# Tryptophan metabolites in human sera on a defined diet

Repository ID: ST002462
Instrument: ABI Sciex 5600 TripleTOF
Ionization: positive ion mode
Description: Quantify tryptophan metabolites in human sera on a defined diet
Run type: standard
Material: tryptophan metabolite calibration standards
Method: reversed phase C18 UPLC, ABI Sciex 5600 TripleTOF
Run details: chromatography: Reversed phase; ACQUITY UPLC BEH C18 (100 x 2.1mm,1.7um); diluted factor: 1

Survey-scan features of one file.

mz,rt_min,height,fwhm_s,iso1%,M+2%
211.119,10.70,8.8e1,25,-,-
143.049,10.70,7.8e1,21,-,-
127.089,10.70,7.4e1,12,-,-
122.975,10.73,2.0e2,44,-,-
81.058,10.73,5.9e1,41,-,-
95.960,10.73,4.3e1,18,-,-
194.139,10.77,2.4e2,25,-,-
183.123,10.77,2.1e2,9,-,-
195.121,10.77,2.0e2,21,-,-
132.976,10.77,1.8e2,44,-,-
111.971,10.77,1.8e2,21,-,-
101.950,10.77,1.7e2,9,-,-
154.981,10.77,1.7e2,14,-,-
167.089,10.77,1.7e2,25,-,-
91.513,10.77,1.6e2,44,-,-
116.980,10.77,1.5e2,9,-,-
253.171,10.77,1.2e2,18,-,-
291.192,10.77,1.2e2,16,-,-
181.951,10.77,1.2e2,21,-,-
383.341,10.77,1.2e2,18,-,-
125.119,10.77,1.1e2,9,-,-
145.050,10.77,1.0e2,23,-,-
149.075,10.77,9.4e1,30,-,-
218.956,10.77,8.5e1,39,-,-
197.936,10.77,7.7e1,23,-,-
128.079,10.77,7.5e1,11,-,-
191.955,10.77,6.9e1,16,-,-
240.224,10.77,6.8e1,23,-,-
150.041,10.77,6.7e1,18,-,-
75.050,10.77,6.7e1,23,-,-
137.978,10.77,6.5e1,28,-,-
159.132,10.77,6.3e1,32,-,-
107.058,10.77,5.7e1,28,-,-
144.973,10.81,6.3e1,30,-,-
146.075,10.81,6.2e1,14,-,-
118.946,10.85,9.5e1,30,-,-
235.160,10.85,9.3e1,28,-,-
79.005,10.89,1.1e2,115,-,-
113.069,10.89,4.3e1,16,-,-
155.018,10.93,1.6e2,11,-,-
181.142,10.93,1.5e2,7,-,-
105.044,10.93,7.8e1,18,-,-
112.089,10.93,5.2e1,18,-,-
223.933,10.93,4.5e1,18,-,-
373.267,10.96,1.5e2,14,-,-
301.181,10.96,1.3e2,32,-,-
57.938,10.96,9.3e1,106,-,-
141.998,10.96,8.1e1,23,-,-
225.938,10.96,7.9e1,23,-,-
99.052,10.96,7.6e1,46,-,-
182.102,10.96,7.5e1,41,-,-
266.203,10.96,7.4e1,23,-,-
146.948,10.96,6.5e1,23,-,-
143.121,10.96,5.6e1,28,-,-
240.118,10.96,5.2e1,23,-,-
134.084,10.96,4.3e1,23,-,-
218.952,11.00,7.9e1,32,-,-
196.935,11.00,5.8e1,25,-,-
217.883,11.04,8.1e1,37,-,-
156.057,11.04,6.2e1,25,-,-
132.018,11.04,4.9e1,21,-,-
307.191,11.12,1.1e2,14,-,-
74.943,11.12,8.1e1,122,-,-
75.049,11.12,6.6e1,62,-,-
102.137,11.12,4.4e1,21,-,-
158.134,11.16,1.9e2,16,-,-
153.106,11.16,1.8e2,21,-,-
185.111,11.16,1.7e2,23,-,-
105.963,11.16,1.7e2,16,-,-
215.115,11.16,1.7e2,18,-,-
140.002,11.16,1.5e2,34,-,-
132.079,11.16,1.5e2,21,-,-
383.341,11.16,1.5e2,18,-,-
262.888,11.16,1.4e2,30,-,-
144.011,11.16,1.4e2,32,-,-
133.942,11.16,1.4e2,37,-,-
169.105,11.16,1.3e2,18,-,-
225.112,11.16,1.3e2,14,-,-
268.135,11.16,1.3e2,44,-,-
137.075,11.16,1.2e2,18,-,-
392.336,11.16,1.2e2,23,-,-
167.124,11.16,1.1e2,18,-,-
181.108,11.16,1.1e2,18,-,-
221.141,11.16,1.1e2,46,-,-
218.892,11.16,9.5e1,23,-,-
337.206,11.16,9.1e1,25,-,-
195.160,11.16,8.3e1,23,-,-
138.142,11.16,8.1e1,51,-,-
209.176,11.16,7.9e1,25,-,-
163.956,11.16,7.6e1,25,-,-
219.923,11.16,7.3e1,39,-,-
148.948,11.16,7.2e1,23,-,-
185.174,11.16,6.1e1,18,-,-
68.998,11.19,9.5e1,69,-,-
56.015,11.19,7.5e1,55,-,-
129.983,11.19,6.8e1,41,-,-
193.106,11.23,2.2e2,9,-,-
102.963,11.23,2.1e2,14,-,-
271.295,11.23,2.1e2,14,-,-
163.129,11.23,2.0e2,9,-,-
182.982,11.23,1.9e2,30,-,-
140.976,11.23,1.9e2,12,-,-
167.935,11.23,1.8e2,21,-,-
128.082,11.23,1.8e2,23,-,-
123.092,11.23,1.7e2,16,-,-
123.128,11.23,1.6e2,14,-,-
217.888,11.23,1.6e2,21,-,-
116.981,11.23,1.5e2,21,-,-
355.154,11.23,1.5e2,32,-,-
151.090,11.23,1.4e2,23,-,-
393.348,11.23,1.4e2,14,-,-
110.018,11.23,1.4e2,28,-,-
96.669,11.23,1.4e2,16,-,-
108.970,11.23,1.4e2,28,-,-
162.012,11.23,1.4e2,11,-,-
349.228,11.23,1.3e2,23,-,-
172.011,11.23,1.3e2,64,-,-
303.920,11.23,1.2e2,23,-,-
191.956,11.23,1.2e2,12,-,-
121.040,11.23,1.2e2,28,-,-
199.191,11.23,1.1e2,16,-,-
224.095,11.23,1.1e2,18,-,-
215.915,11.23,1.0e2,32,-,-
116.937,11.23,9.6e1,32,-,-
175.057,11.23,9.4e1,30,-,-
154.982,11.23,8.9e1,14,-,-
247.923,11.23,8.4e1,28,-,-
133.114,11.23,8.2e1,12,-,-
133.042,11.23,8.2e1,32,-,-
165.080,11.23,6.9e1,18,-,-
70.996,11.27,2.1e2,39,-,-
243.913,11.27,1.9e2,16,-,-
203.075,11.27,1.4e2,21,-,-
241.132,11.27,1.4e2,28,-,-
197.143,11.27,8.8e1,25,-,-
52.008,11.27,5.7e1,53,-,-
239.265,11.27,4.8e1,21,-,-
139.090,11.27,4.3e1,14,-,-
265.175,11.31,1.3e2,9,-,-
158.100,11.31,1.2e2,25,-,-
176.991,11.31,1.0e2,69,-,-
245.914,11.31,9.8e1,21,-,-
87.946,11.35,1.3e2,124,-,-
118.950,11.35,1.1e2,39,-,-
129.080,11.39,2.0e2,28,-,-
135.058,11.39,1.8e2,7,-,-
104.018,11.39,1.8e2,9,-,-
371.149,11.39,1.7e2,23,-,-
162.015,11.39,1.5e2,14,-,-
229.170,11.39,1.3e2,9,-,-
112.086,11.39,6.1e1,18,-,-
135.094,11.42,1.3e2,18,-,-
225.941,11.42,6.0e1,28,-,-
234.010,11.46,1.4e2,57,-,-
367.347,11.46,1.2e2,23,-,-
197.174,11.46,1.2e2,18,-,-
277.175,11.46,8.8e1,21,-,-
230.918,11.46,7.2e1,28,-,-
199.121,11.50,1.3e2,21,-,-
237.138,11.50,9.1e1,53,-,-
141.005,11.54,1.8e2,14,-,-
223.157,11.54,1.1e2,16,-,-
137.977,11.54,5.0e1,18,-,-
147.060,11.58,6.2e1,21,-,-
180.155,11.65,2.3e2,21,-,-
101.949,11.65,1.3e2,53,-,-
135.940,11.65,6.6e1,37,-,-
82.020,11.65,5.2e1,55,-,-
236.965,11.69,2.3e2,14,-,-
184.906,11.69,2.2e2,11,-,-
138.993,11.69,2.1e2,85,-,-
95.094,11.69,2.1e2,14,-,-
91.062,11.69,2.0e2,14,-,-
170.113,11.69,2.0e2,25,-,-
270.314,11.69,1.9e2,23,-,-
300.181,11.69,1.8e2,62,-,-
102.100,11.69,1.7e2,48,-,-
121.113,11.69,1.6e2,14,-,-
249.175,11.69,1.6e2,18,-,-
275.925,11.69,1.5e2,21,-,-
146.075,11.69,1.5e2,11,-,-
223.120,11.69,1.5e2,11,-,-
311.184,11.69,1.5e2,32,-,-
358.244,11.69,1.4e2,16,-,-
267.154,11.69,1.4e2,18,-,-
385.229,11.69,1.3e2,21,-,-
351.350,11.69,1.3e2,14,-,-
181.951,11.69,1.3e2,18,-,-
221.178,11.69,1.2e2,64,-,-
111.089,11.69,1.2e2,16,-,-
154.984,11.69,1.2e2,25,-,-
83.055,11.69,1.0e2,21,-,-
167.160,11.69,9.9e1,25,-,-
111.054,11.69,9.8e1,34,-,-
183.098,11.69,9.7e1,9,-,-
119.967,11.69,9.3e1,28,-,-
279.156,11.69,8.5e1,18,-,-
111.126,11.69,8.0e1,37,-,-
177.183,11.69,7.9e1,32,-,-
86.104,11.69,7.9e1,76,-,-
